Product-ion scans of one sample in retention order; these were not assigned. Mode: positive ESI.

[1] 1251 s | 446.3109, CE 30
53.900:19.9, 88.112:100.0, 102.127:45.8, 300.151:19.5

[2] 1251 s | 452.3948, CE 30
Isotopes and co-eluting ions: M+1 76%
88.112:52.9, 89.059:100.0, 133.086:53.4, 239.150:45.0
385.084:35.8

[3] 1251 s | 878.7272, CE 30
138.677:7.0, 148.200:9.4, 187.581:8.1, 878.727:100.0

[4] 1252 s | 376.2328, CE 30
88.112:100.0, 177.817:57.7, 203.104:54.2, 288.936:57.0
311.775:45.3

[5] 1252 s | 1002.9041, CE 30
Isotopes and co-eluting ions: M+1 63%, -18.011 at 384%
172.074:90.7, 246.186:100.0, 766.572:99.5

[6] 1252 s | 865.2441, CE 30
95.086:89.3, 96.089:56.0, 97.101:54.6, 123.117:43.6
149.135:39.6, 265.254:31.4, 562.492:37.2, 563.495:74.6
564.501:91.6, 565.506:93.8, 577.513:89.0, 578.512:100.0
579.519:79.3, 583.471:41.1, 591.527:73.6, 592.526:75.6
593.535:60.9, 597.483:44.7

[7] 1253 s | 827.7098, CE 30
113.956:27.2, 155.192:21.9, 184.073:43.4, 827.714:100.0

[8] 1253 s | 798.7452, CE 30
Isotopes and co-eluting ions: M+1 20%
89.942:29.9, 95.086:81.8, 109.102:46.3, 184.074:77.6
251.239:32.7, 524.477:50.9, 538.493:40.2, 539.494:100.0
540.495:40.4, 554.511:39.1

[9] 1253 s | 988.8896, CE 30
276.436:91.4, 393.575:98.0, 823.094:100.0

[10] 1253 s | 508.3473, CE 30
57.470:26.6, 88.112:100.0, 88.406:26.4, 107.787:27.8
114.411:29.9, 266.966:33.9

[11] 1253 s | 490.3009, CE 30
88.112:100.0, 102.128:56.6, 107.915:23.0, 158.936:21.9

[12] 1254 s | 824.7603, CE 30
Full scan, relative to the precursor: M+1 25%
198.793:72.8, 540.504:81.1, 565.510:100.0

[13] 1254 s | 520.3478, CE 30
88.112:100.0, 102.128:89.2, 109.139:26.4, 445.513:23.4

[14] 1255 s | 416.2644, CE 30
88.112:100.0, 102.127:63.3, 131.865:33.8, 368.859:48.9

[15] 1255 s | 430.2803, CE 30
62.844:26.7, 88.112:100.0, 121.941:25.5, 146.735:27.7
232.942:28.7

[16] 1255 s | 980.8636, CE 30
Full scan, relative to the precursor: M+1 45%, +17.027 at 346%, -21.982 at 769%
137.690:100.0

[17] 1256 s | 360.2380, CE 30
88.112:100.0, 103.013:31.5, 138.151:30.7, 181.170:31.7
241.147:30.7

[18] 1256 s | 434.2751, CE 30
88.112:100.0, 102.127:56.4, 192.987:32.6, 376.344:32.5
396.742:35.3

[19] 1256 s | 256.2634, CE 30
53.277:14.9, 70.518:13.9, 110.851:13.1, 116.835:14.3
256.264:100.0

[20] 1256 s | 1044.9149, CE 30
601.516:100.0, 854.760:73.5

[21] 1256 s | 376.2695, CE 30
66.694:42.2, 88.112:100.0, 126.847:46.9, 147.696:40.9
159.676:43.5

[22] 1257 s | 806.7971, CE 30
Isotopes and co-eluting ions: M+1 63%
86.967:43.4, 88.112:100.0, 121.910:39.7, 184.073:60.9
197.051:45.7

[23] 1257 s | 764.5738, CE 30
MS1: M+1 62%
92.089:4.2, 102.128:100.0, 129.147:4.1, 383.257:3.7
481.249:4.0

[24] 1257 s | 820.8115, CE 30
102.127:81.5, 110.844:31.2, 112.126:35.2, 152.043:30.6
184.073:38.1, 384.946:30.3, 535.473:100.0, 563.507:43.9
575.507:60.6, 680.394:36.7, 681.833:32.4, 717.444:30.7

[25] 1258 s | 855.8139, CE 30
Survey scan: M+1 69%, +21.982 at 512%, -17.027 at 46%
244.751:49.5, 250.254:100.0, 472.804:50.2, 529.713:52.0

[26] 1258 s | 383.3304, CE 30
55.173:16.3, 55.289:18.0, 105.343:15.2, 133.927:16.4
167.526:18.8, 383.330:100.0

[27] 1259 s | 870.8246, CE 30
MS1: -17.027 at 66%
95.085:100.0, 107.344:82.2, 176.863:80.4

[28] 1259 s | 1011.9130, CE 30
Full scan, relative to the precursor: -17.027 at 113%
139.251:100.0, 162.408:91.4

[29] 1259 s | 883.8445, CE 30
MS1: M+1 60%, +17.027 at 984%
95.085:100.0, 97.101:51.9, 109.101:47.4, 121.101:71.8
123.117:58.5, 135.117:66.1, 149.133:34.8, 165.163:37.4
199.212:35.2, 253.079:31.1, 289.253:56.0, 358.094:34.8
481.853:33.9, 545.493:55.9, 577.519:60.7, 601.520:75.0
603.538:47.9

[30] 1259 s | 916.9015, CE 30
102.127:67.4, 265.850:58.5, 534.193:53.1, 598.117:52.8
617.538:100.0

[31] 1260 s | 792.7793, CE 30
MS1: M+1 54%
102.128:100.0, 275.084:26.7, 332.121:24.5, 341.128:24.0

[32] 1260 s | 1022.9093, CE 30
159.985:87.9, 191.777:88.3, 199.055:91.2, 665.072:100.0

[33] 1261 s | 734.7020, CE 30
89.973:82.6, 127.860:89.1, 135.954:97.0, 153.202:100.0
388.081:87.4, 532.447:98.7

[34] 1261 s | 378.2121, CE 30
51.791:100.0, 57.463:99.9, 62.656:96.2, 113.369:90.5
122.324:98.5, 183.013:94.8, 244.026:88.9

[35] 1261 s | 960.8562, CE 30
102.127:100.0, 103.131:19.7

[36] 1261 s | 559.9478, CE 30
88.112:76.9, 102.128:85.5, 386.147:59.0, 525.897:68.6
543.909:100.0

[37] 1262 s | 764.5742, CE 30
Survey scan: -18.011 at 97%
102.128:100.0, 103.131:18.8, 157.896:11.5, 197.000:11.0

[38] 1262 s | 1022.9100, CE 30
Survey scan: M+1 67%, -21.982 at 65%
167.602:97.8, 217.734:79.4, 221.220:81.2, 1010.061:100.0

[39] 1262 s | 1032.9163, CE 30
188.815:39.3, 347.104:42.9, 397.332:41.4, 589.517:100.0

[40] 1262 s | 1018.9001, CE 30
207.172:92.6, 246.992:77.9, 335.668:77.8, 349.764:78.0
385.681:72.0, 404.082:71.6, 416.444:70.4, 446.040:74.2
464.876:77.7, 467.751:100.0, 540.192:78.4, 569.488:77.1
740.487:72.4, 772.884:81.2, 786.669:72.9, 787.779:72.6
816.207:83.6, 820.316:78.7

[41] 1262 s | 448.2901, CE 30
88.112:100.0, 102.128:45.5, 103.659:36.0, 323.557:30.6

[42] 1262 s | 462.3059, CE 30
88.112:100.0, 102.127:55.8, 215.781:33.0, 337.371:28.9
401.867:28.3

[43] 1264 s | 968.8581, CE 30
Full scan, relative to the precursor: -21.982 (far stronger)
187.014:80.1, 627.719:100.0

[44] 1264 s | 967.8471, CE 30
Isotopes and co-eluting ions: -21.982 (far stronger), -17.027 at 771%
139.845:83.6, 322.784:80.0, 704.243:100.0, 853.505:88.3

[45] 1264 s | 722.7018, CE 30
116.147:81.1, 229.787:82.6, 552.999:100.0, 648.461:75.1

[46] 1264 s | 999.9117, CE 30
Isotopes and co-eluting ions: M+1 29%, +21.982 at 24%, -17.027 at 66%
218.009:95.3, 432.795:100.0

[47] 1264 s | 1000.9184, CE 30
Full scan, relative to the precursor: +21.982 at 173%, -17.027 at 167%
197.820:89.6, 345.173:79.5, 378.092:100.0, 723.763:93.7
753.772:96.5

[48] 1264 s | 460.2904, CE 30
88.112:74.9, 102.128:100.0, 119.085:87.9, 140.131:34.5
299.895:36.9, 333.873:34.3, 383.312:68.2

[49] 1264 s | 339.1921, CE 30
51.955:27.2, 80.776:22.0, 102.128:100.0, 176.448:26.0
183.686:21.8

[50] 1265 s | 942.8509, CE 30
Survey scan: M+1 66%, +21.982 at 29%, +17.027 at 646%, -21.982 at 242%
107.086:50.7, 109.101:100.0, 121.102:74.4, 186.113:43.8
261.205:52.2, 397.111:47.7, 488.423:46.8, 618.545:94.5
619.556:82.0, 628.539:62.3, 642.551:89.3, 643.552:71.4

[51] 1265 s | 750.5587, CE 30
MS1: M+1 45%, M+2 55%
88.112:100.0, 433.750:7.3, 465.663:7.8, 633.333:6.8

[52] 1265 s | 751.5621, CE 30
81.084:13.0, 88.112:100.0, 89.116:13.9, 104.858:12.2
146.864:12.6

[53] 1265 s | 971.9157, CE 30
102.127:100.0

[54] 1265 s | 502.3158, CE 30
55.244:17.9, 58.614:17.5, 67.289:16.1, 86.813:16.3
88.112:100.0, 93.568:15.3, 98.869:19.4, 102.128:40.7
102.355:16.0, 115.393:16.1, 162.464:16.5

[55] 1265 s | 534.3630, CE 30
88.112:100.0, 106.940:45.7, 187.025:47.2, 317.183:52.7

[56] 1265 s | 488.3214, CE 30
55.730:42.1, 56.354:41.5, 58.484:41.5, 88.112:100.0
90.370:44.1, 102.128:58.7, 382.617:43.9

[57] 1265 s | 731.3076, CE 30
83.971:100.0, 250.962:99.1, 298.360:91.5, 562.832:93.1

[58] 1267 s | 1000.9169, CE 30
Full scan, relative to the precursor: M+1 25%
901.804:99.6, 980.761:100.0

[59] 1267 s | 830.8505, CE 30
89.058:22.4, 184.073:100.0, 373.250:18.0, 473.529:20.2
769.296:26.7

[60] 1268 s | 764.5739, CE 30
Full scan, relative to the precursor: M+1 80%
100.999:4.0, 102.127:100.0, 110.081:5.1, 619.735:4.9

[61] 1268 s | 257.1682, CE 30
52.615:24.0, 257.167:100.0

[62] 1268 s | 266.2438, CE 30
99.940:3.3, 102.128:100.0, 116.143:5.5, 200.912:3.4

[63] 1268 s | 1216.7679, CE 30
391.168:78.8, 752.008:82.5, 1073.581:90.0, 1165.459:100.0

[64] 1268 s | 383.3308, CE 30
52.249:14.9, 125.585:16.3, 148.876:14.8, 244.337:17.6
383.328:100.0

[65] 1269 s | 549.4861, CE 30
88.113:99.8, 102.128:100.0, 149.837:78.7, 152.838:80.0
313.061:85.7

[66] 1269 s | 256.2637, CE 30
68.836:15.4, 91.839:14.7, 94.537:15.2, 194.009:21.1
231.353:14.3, 256.265:100.0

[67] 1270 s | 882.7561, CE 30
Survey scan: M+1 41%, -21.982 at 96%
98.085:6.3, 250.252:9.6, 578.526:5.5, 882.758:100.0

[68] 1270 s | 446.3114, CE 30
74.040:38.2, 77.026:35.9, 88.112:100.0, 102.127:74.0

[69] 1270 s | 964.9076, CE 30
102.128:100.0, 103.131:34.1, 137.498:28.7, 140.169:27.0
148.480:34.1, 205.685:28.5

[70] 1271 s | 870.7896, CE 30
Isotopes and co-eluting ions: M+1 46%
95.085:35.8, 102.889:40.1, 111.117:58.7, 121.101:53.1
149.132:49.6, 311.928:34.5, 318.215:37.2, 575.501:77.6
603.535:100.0

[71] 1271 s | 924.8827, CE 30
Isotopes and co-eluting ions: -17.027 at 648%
102.128:100.0, 259.302:41.0

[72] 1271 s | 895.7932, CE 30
95.085:82.3, 96.962:60.1, 144.983:55.1, 594.549:100.0
610.491:70.8, 613.524:81.2

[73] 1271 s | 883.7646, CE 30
101.250:34.3, 220.738:26.6, 395.969:32.6, 689.155:33.0
883.765:100.0

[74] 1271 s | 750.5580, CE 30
88.112:100.0, 99.057:5.4, 113.958:5.4, 231.967:6.5
283.263:9.7

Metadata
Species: Caenorhabditis elegans
Mass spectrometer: Thermo Orbitrap ID-X Tribrid
Sample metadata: time: day 1 adult; material: whole worms (day 1 adults); medium: NGM plates with OP50, 51 mM NaCl; genotype: wild type; method: positive mode lipidomics, C18; sample source: C.Elegans tissue
Dataset: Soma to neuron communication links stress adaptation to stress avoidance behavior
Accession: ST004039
